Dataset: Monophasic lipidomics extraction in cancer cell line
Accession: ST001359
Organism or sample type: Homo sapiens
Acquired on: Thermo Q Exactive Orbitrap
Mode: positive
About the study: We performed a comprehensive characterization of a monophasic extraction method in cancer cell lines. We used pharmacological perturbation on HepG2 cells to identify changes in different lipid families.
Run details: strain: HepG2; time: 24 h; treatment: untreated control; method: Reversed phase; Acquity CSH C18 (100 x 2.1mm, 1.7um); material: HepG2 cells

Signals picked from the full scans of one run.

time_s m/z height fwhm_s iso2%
34 862.6608 6.1e6 5 -
34 796.6218 6.0e6 4 -
34 846.4016 6.0e6 9 -
34 932.7199 6.0e6 5 -
34 868.1640 6.0e6 5 -
35 1070.6591 1.7e7 6 -
35 1063.3216 1.7e7 6 -
35 1048.6460 1.7e7 6 -
35 1041.3080 1.6e7 6 -
35 1077.9977 1.6e7 6 -
35 1085.3344 1.5e7 6 -
35 1011.9576 1.5e7 5 -
35 1026.6331 1.5e7 6 -
35 1019.2953 1.5e7 5 -
35 964.5966 1.4e7 6 -
35 933.0063 1.4e7 6 -
35 920.5710 1.4e7 6 -
35 901.5591 1.4e7 6 -
35 1107.3477 1.4e7 6 -
35 895.2692 1.4e7 6 -
35 1004.6198 1.4e7 5 -
35 907.8487 1.4e7 6 -
35 990.1117 1.3e7 5 -
35 926.7167 1.3e7 6 -
35 933.1494 1.3e7 6 -
35 857.5332 1.3e7 6 -
35 913.9948 1.2e7 6 -
35 895.5559 1.2e7 6 -
35 1012.2921 1.2e7 5 -
35 997.2819 1.2e7 5 -
35 958.0209 1.1e7 6 -
35 888.9800 1.1e7 5 -
35 901.4142 1.1e7 5 -
35 882.6908 1.1e7 6 -
35 882.8339 1.1e7 5 -
35 982.6071 1.1e7 5 -
35 895.1262 1.1e7 6 -
35 983.4666 1.0e7 6 -
35 1048.4787 9.9e6 5 -
35 975.4364 9.9e6 5 -
35 901.7014 9.7e6 6 -
35 835.1447 9.6e6 6 -
35 889.1234 9.6e6 5 -
35 975.2692 9.5e6 5 -
35 888.8373 9.5e6 6 -
35 636.4017 9.4e6 6 -
35 876.5444 9.4e6 6 -
35 1055.8169 9.3e6 6 -
35 964.3101 9.3e6 6 -
35 1063.1548 9.1e6 6 -
35 914.4243 9.0e6 6 -
35 1099.8428 9.0e6 6 -
35 1004.4535 8.9e6 5 -
35 1184.3268 8.8e6 5 -
35 967.9316 8.7e6 5 -
35 876.2579 8.7e6 5 -
35 1175.9222 8.7e6 5 -
35 1184.5266 8.7e6 5 -
35 813.1319 8.7e6 6 -
35 785.6148 8.6e6 5 -
35 882.5478 8.5e6 5 -
35 824.1381 8.5e6 5 -
35 1158.1116 8.5e6 5 -
35 901.8455 8.4e6 4 -
35 863.8224 8.4e6 5 -
35 1077.8315 8.3e6 5 -
35 1167.1172 8.3e6 4 -
35 1019.1280 8.3e6 5 -
35 952.1606 8.3e6 6 -
35 1033.8029 8.2e6 5 -
35 796.4968 8.1e6 6 -
35 907.5617 8.1e6 5 -
35 869.9687 7.9e6 5 -
35 796.7473 7.7e6 6 -
35 1175.5212 7.7e6 5 -
35 863.6792 7.6e6 5 -
35 802.1248 7.5e6 6 -
35 1149.5066 7.4e6 5 -
35 952.3039 7.4e6 6 -
35 818.5094 7.3e6 5 -
35 870.2545 7.2e6 4 -
35 785.7401 7.1e6 5 -
35 967.7649 7.1e6 5 -
35 1175.3208 7.0e6 4 -
35 997.1154 7.0e6 4 -
35 739.4623 6.9e6 4 -
35 632.3995 6.9e6 6 -
35 832.5188 6.9e6 7 -
35 913.8520 6.8e6 4 -
35 785.4897 6.7e6 5 -
35 927.1461 6.7e6 4 -
35 1140.3010 6.6e6 4 -
35 920.1389 6.6e6 6 -
35 990.4463 6.6e6 5 -
35 960.5942 6.6e6 4 -
35 1193.5325 6.6e6 5 -
35 876.6876 6.6e6 5 -
35 1131.6958 6.5e6 4 -
35 982.4412 6.5e6 4 -
35 894.9835 6.5e6 4 -
